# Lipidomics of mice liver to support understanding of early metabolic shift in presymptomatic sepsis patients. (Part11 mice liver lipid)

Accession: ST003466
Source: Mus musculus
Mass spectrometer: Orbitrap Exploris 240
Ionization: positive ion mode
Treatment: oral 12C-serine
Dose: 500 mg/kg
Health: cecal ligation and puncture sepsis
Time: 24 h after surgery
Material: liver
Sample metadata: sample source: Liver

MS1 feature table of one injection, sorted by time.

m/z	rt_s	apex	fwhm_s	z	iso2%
672.410	485	1.3e5	4	-	-
778.539	486	6.8e5	9	-	-
601.422	486	3.2e5	9	-	-
856.583	486	3.1e5	12	-	-
837.562	486	1.5e5	5	-	-
562.519	486	1.4e5	7	-	-
608.526	486	1.2e5	10	-	-
528.411	487	2.2e5	15	-	-
911.564	487	2.1e5	6	-	-
889.578	487	4.3e5	9	1	-
603.533	487	1.8e5	4	-	-
239.149	487	1.6e5	14	-	-
212.143	487	1.3e5	11	-	-
791.572	488	6.7e5	7	-	-
580.494	488	4.1e5	9	-	-
350.254	488	2.1e5	44	-	-
600.498	489	2.7e5	8	-	-
1435.047	489	7.2e5	7	-	-
1469.128	489	4.6e5	7	1	-
848.554	489	4.3e5	9	1	-
692.559	489	3.8e5	6	-	-
242.121	489	3.3e5	11	-	-
884.428	489	3.1e5	9	-	-
512.417	489	2.7e5	10	-	-
809.538	489	2.5e5	3	-	-
468.389	489	2.4e5	7	-	-
452.395	489	2.3e5	32	-	-
754.475	490	1.3e6	9	-	-
784.508	490	1.0e6	10	1	-
203.086	490	9.1e5	11	-	-
852.233	490	4.1e5	7	1	69
1474.085	490	3.4e5	7	-	-
576.506	490	3.4e5	8	-	-
304.300	490	3.3e5	7	-	-
438.379	490	2.9e5	31	-	-
890.442	490	2.6e5	11	-	-
222.112	490	2.4e5	92	-	-
1093.759	490	2.3e5	5	-	-
540.448	490	2.1e5	31	-	-
344.228	490	1.8e5	17	-	-
846.541	491	4.5e5	15	1	-
756.478	491	2.5e5	6	-	-
800.474	491	1.1e6	10	1	-
413.801	491	5.7e5	6	-	-
761.490	491	3.7e5	9	-	-
718.486	491	2.4e5	7	-	-
735.497	492	8.2e5	7	1	-
1454.019	492	7.8e5	7	1	46
575.504	492	7.1e5	8	-	-
1127.785	492	3.2e5	3	-	-
769.524	492	3.2e5	5	-	-
572.437	492	2.8e5	10	-	-
1104.750	492	2.4e5	4	-	-
811.653	492	2.4e5	6	-	-
227.450	492	2.3e5	12	-	-
730.541	493	8.5e5	9	1	-
755.476	493	6.2e5	9	-	-
770.031	493	5.4e5	7	-	-
826.597	493	4.6e5	9	1	-
796.079	493	2.5e5	12	-	-
751.470	493	4.0e5	9	-	-
807.067	493	4.0e5	8	-	-
790.446	493	2.4e5	4	-	-
558.422	493	1.7e5	24	-	-
822.458	494	7.3e5	11	1	-
735.999	494	3.0e5	8	-	-
749.575	494	2.8e5	8	-	-
842.639	494	2.3e5	5	1	-
1458.053	494	1.9e5	16	-	-
736.537	494	1.7e5	4	-	-
760.486	495	7.8e5	9	-	-
868.538	495	6.2e5	9	1	-
940.545	495	4.4e5	11	1	46
891.545	495	3.9e5	9	-	-
864.527	495	3.1e5	13	1	-
968.541	495	3.1e5	9	-	-
411.770	495	2.8e5	11	2	-
616.463	495	2.0e5	15	-	-
1465.048	495	2.0e5	6	-	-
338.342	495	1.8e5	17	-	-
361.366	495	1.6e5	42	-	-
874.557	495	4.7e5	12	1	-
770.571	496	6.5e5	10	1	-
770.509	496	1.9e5	6	-	-
1459.058	497	1.5e5	14	-	-
992.734	497	1.4e5	4	-	-
710.394	497	1.3e5	18	-	-
597.592	499	2.4e5	7	1	-
562.460	499	2.2e5	9	-	-
764.560	499	1.3e5	5	-	-
720.872	499	1.2e5	12	-	-
524.504	499	8.7e5	9	1	-
546.486	499	7.4e5	9	1	-
506.493	499	5.6e5	9	1	10
245.100	499	1.4e5	69	-	-
918.608	500	2.4e5	8	1	-
860.615	503	2.5e5	14	-	-
663.487	503	1.9e5	9	-	-
662.571	503	1.4e5	11	-	-
752.560	503	1.2e5	3	-	-
